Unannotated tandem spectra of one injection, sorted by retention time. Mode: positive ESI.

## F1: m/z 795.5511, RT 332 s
795.546; 999
744.419; 114
678.527; 82
671.066; 80
635.525; 117
618.664; 80
608.886; 101
577.649; 103
565.747; 95
562.117; 140
554.995; 101
537.402; 101
537.154; 77
521.326; 109
480.830; 77
475.942; 98
468.899; 103
459.363; 101
370.085; 138
311.748; 82
220.978; 143
120.989; 109

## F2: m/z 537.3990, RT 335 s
537.396; 999
509.480; 49
505.297; 49
406.306; 64
378.199; 54
371.202; 48
369.206; 76
355.241; 51
350.120; 53
341.677; 68
334.165; 49
301.890; 48
295.006; 61
179.093; 69
161.140; 57
161.100; 51
158.087; 48
147.092; 64
144.959; 65
129.063; 60
95.898; 49
79.922; 53

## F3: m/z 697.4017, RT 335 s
379.206; 89
378.202; 309
362.195; 78
361.195; 317
360.194; 999

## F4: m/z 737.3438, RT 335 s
737.335; 859
735.395; 66
419.149; 61
418.141; 92
404.119; 157
403.209; 81
403.130; 59
402.121; 138
400.133; 201
396.122; 61
395.124; 68
394.129; 428
393.131; 204
392.128; 999
390.191; 81
377.117; 65
376.112; 194
375.124; 104
374.121; 276
356.084; 138
309.164; 55
238.003; 94

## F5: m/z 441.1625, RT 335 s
418.164; 403
404.120; 358
402.131; 388
401.140; 418
394.137; 559
392.130; 999
376.119; 380
374.115; 805
356.118; 522
355.093; 350
344.109; 470
337.115; 485
280.326; 410
216.929; 365
188.950; 410
185.906; 380
163.117; 350
148.180; 380
133.965; 403
121.064; 358
119.834; 492
97.070; 425

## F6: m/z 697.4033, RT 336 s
379.207; 77
378.202; 290
361.196; 281
360.193; 999
353.186; 33

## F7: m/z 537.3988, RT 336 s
537.393; 999
535.391; 57
508.452; 46
506.416; 47
501.203; 48
497.272; 48
405.125; 57
388.427; 49
382.297; 58
369.209; 119
367.194; 57
339.224; 76
338.213; 63
337.218; 45
330.801; 44
310.201; 47
213.935; 47
204.063; 43
202.104; 44
188.909; 47
176.038; 48
146.101; 46

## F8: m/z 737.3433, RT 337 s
652.417; 91
537.398; 106
528.478; 88
420.136; 113
419.301; 84
404.128; 199
403.136; 134
402.127; 293
400.140; 175
394.127; 529
393.130; 310
392.208; 84
392.126; 999
377.125; 85
376.110; 255
374.119; 451
356.102; 101
344.108; 84
338.165; 85
277.153; 91
208.017; 99
188.988; 90

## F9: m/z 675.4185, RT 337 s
582.401; 143
539.391; 174
532.039; 139
415.134; 194
405.169; 209
379.985; 147
340.223; 256
339.214; 349
338.261; 163
338.212; 999
312.231; 135
312.139; 217
283.186; 190
276.881; 151
275.116; 197
252.122; 163
193.098; 128
188.048; 170
175.072; 151
168.091; 143
148.076; 225
133.105; 209

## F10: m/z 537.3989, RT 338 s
537.392; 999
517.353; 57
445.209; 69
415.031; 63
412.861; 63
394.143; 65
369.215; 69
339.234; 57
337.100; 55
310.222; 58
291.193; 57
273.319; 55
255.161; 70
240.113; 61
234.989; 61
220.869; 65
216.994; 67
201.122; 54
197.017; 72
188.944; 67
162.982; 54
128.915; 71

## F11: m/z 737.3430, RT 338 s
737.332; 112
562.760; 128
559.102; 112
551.887; 126
537.382; 300
459.534; 120
455.762; 142
402.123; 164
394.172; 120
394.122; 366
393.135; 344
392.128; 999
382.094; 115
376.119; 194
375.127; 120
374.114; 117
356.094; 115
352.077; 109
338.194; 117
330.088; 188
292.172; 123
271.210; 120

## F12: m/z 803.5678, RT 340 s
704.739; 55
542.889; 53
539.396; 275
538.700; 52
538.462; 76
538.392; 539
537.957; 47
537.749; 65
537.391; 999
436.196; 45
430.317; 55
425.709; 49
419.776; 53
307.154; 43
293.922; 49
290.161; 56
289.152; 83
287.846; 55
235.741; 45
233.102; 80
215.918; 64
146.089; 53

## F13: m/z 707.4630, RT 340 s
663.426; 682
662.440; 634
661.455; 999
623.798; 713
538.401; 602
524.156; 618
523.035; 602
510.790; 713
504.320; 555
487.298; 618
479.208; 682
438.298; 586
380.911; 618
353.172; 602
343.126; 555
290.164; 777
254.992; 602
252.921; 904
214.112; 761
187.096; 539
165.056; 729
87.933; 713

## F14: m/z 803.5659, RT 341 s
539.394; 114
538.397; 389
537.392; 999
328.657; 31
289.145; 66

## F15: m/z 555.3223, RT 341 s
553.337; 166
446.865; 180
445.159; 227
419.181; 148
386.894; 194
376.887; 240
314.188; 185
313.177; 148
312.976; 176
291.244; 213
290.159; 240
289.153; 999
288.922; 222
274.927; 171
245.182; 259
233.097; 194
217.980; 222
177.029; 143
168.896; 217
163.106; 236
163.027; 166
134.983; 153

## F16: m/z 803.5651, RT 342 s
639.890; 63
539.412; 153
539.397; 66
539.384; 113
538.396; 399
537.393; 999
535.685; 88
535.409; 61
477.303; 61
476.734; 70
411.124; 76
383.243; 75
370.137; 61
361.204; 83
344.135; 71
337.953; 61
332.897; 66
289.152; 68
283.273; 73
255.823; 65
233.093; 90
201.199; 73

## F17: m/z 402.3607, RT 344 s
396.768; 98
389.220; 131
331.247; 105
329.200; 185
316.044; 174
284.255; 113
283.263; 999
283.146; 124
274.839; 153
258.886; 218
255.900; 124
251.030; 160
232.162; 105
229.049; 116
209.208; 142
204.860; 113
194.967; 131
184.985; 167
184.106; 113
159.118; 134
135.041; 102
95.089; 160

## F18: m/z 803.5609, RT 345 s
801.561; 287
801.502; 558
801.124; 151
787.549; 174
605.831; 170
551.308; 139
539.374; 166
538.403; 418
537.399; 999
537.174; 186
501.773; 236
465.330; 163
431.831; 147
378.880; 135
364.985; 135
289.958; 147
289.162; 209
288.919; 186
271.138; 182
201.125; 225
199.090; 182
196.063; 232

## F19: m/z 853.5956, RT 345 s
839.377; 276
808.074; 276
756.613; 247
741.736; 266
687.199; 333
672.703; 390
603.707; 571
590.832; 286
566.113; 333
558.801; 266
544.761; 457
538.748; 266
538.395; 999
537.385; 390
477.168; 333
477.112; 295
457.940; 780
369.190; 523
365.148; 295
301.852; 247
259.132; 304
250.166; 286

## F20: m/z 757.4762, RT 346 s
757.473; 999
755.238; 172
539.375; 125
537.400; 278
523.245; 147
460.840; 159
442.215; 131
437.115; 125
435.216; 209
394.977; 128
382.950; 184
356.937; 140
323.922; 144
320.995; 159
303.131; 125
302.166; 162
287.139; 159
283.155; 128
271.152; 162
233.190; 169
216.990; 169
152.989; 128

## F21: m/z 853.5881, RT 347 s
853.581; 999
850.013; 262
808.995; 446
750.198; 305
635.294; 241
631.277; 340
589.839; 283
538.392; 283
537.394; 978
487.672; 305
463.930; 241
357.167; 262
343.174; 262
342.165; 255
337.090; 376
302.716; 241
251.136; 290
250.033; 241
218.953; 312
217.072; 269
208.815; 255
173.039; 283

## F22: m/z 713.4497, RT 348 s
696.868; 899
650.586; 739
538.415; 920
537.407; 880
531.799; 840
507.257; 880
479.257; 979
453.182; 739
437.195; 880
418.965; 899
407.203; 760
366.899; 720
339.787; 999
334.168; 999
271.143; 959
250.909; 899
248.124; 979
243.120; 899
235.060; 800
234.969; 800
211.942; 880
156.076; 939

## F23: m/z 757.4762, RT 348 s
757.473; 999
711.313; 277
648.750; 300
592.787; 323
539.407; 384
537.424; 330
503.240; 315
498.260; 338
491.310; 284
408.187; 284
407.179; 315
404.848; 369
371.153; 323
353.086; 300
332.174; 261
319.876; 261
307.039; 400
264.950; 300
252.931; 323
247.131; 330
217.950; 338
103.053; 261

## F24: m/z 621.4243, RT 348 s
619.883; 547
579.330; 520
537.362; 616
535.141; 575
411.131; 657
407.186; 602
400.805; 780
392.008; 643
386.166; 684
360.851; 534
332.116; 547
322.813; 739
277.216; 534
271.115; 780
264.196; 725
240.958; 999
224.982; 520
219.133; 602
200.096; 547
182.873; 575
168.936; 534
133.098; 534

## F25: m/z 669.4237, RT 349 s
667.905; 630
620.537; 814
579.488; 737
539.387; 676
537.391; 999
512.007; 615
496.756; 707
484.465; 692
465.182; 737
451.806; 737
435.215; 615
428.849; 615
415.798; 630
407.266; 630
374.437; 692
320.136; 661
287.128; 707
234.993; 630
232.953; 737
229.105; 860
227.109; 630
171.063; 783

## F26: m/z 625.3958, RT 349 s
625.388; 999
581.728; 65
554.307; 62
537.380; 63
515.435; 53
505.063; 53
465.146; 55
407.211; 50
380.912; 50
375.190; 120
357.160; 48
316.185; 81
266.937; 60
260.119; 55
244.117; 48
240.971; 47
234.987; 47
214.115; 50
200.095; 71
183.097; 66
172.075; 60
158.070; 48

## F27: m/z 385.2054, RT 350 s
361.252; 208
335.246; 118
332.199; 114
319.126; 111
317.201; 128
239.056; 97
221.852; 132
208.934; 111
199.126; 184
172.111; 118
162.941; 121
156.095; 180
146.976; 108
135.133; 83
134.063; 139
133.063; 999
124.085; 108
123.078; 160
119.079; 118
106.070; 139
105.068; 170
103.055; 139

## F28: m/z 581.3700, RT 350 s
581.363; 999
538.133; 54
497.217; 64
469.240; 72
456.127; 57
434.996; 54
409.144; 52
357.878; 63
326.812; 56
245.098; 56
243.122; 90
241.955; 59
240.962; 58
224.150; 75
215.089; 54
199.099; 67
195.817; 59
171.063; 106
157.083; 69
155.067; 61
141.052; 59
125.058; 53

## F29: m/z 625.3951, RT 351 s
625.390; 999
604.729; 133
552.266; 73
548.381; 77
538.415; 77
537.409; 83
489.820; 100
436.900; 77
381.456; 95
324.384; 95
281.153; 79
276.162; 91
244.139; 100
242.947; 108
218.074; 89
217.980; 75
217.108; 77
169.083; 124
159.082; 70
125.053; 118
102.088; 93
79.947; 70

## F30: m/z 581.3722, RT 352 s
581.365; 999
556.399; 185
543.136; 148
533.113; 189
528.143; 166
506.572; 155
424.020; 148
385.170; 152
314.891; 159
308.157; 148
267.109; 155
245.104; 170
228.004; 174
209.933; 189
170.933; 163
155.066; 178
140.066; 148
134.018; 189
132.080; 166
127.033; 237
121.156; 185
90.063; 152

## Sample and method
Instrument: maXis
Run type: standard
Extract: methanol
Dose: 10 µM
Study: NIH Pharmacologically Active Library
MassIVE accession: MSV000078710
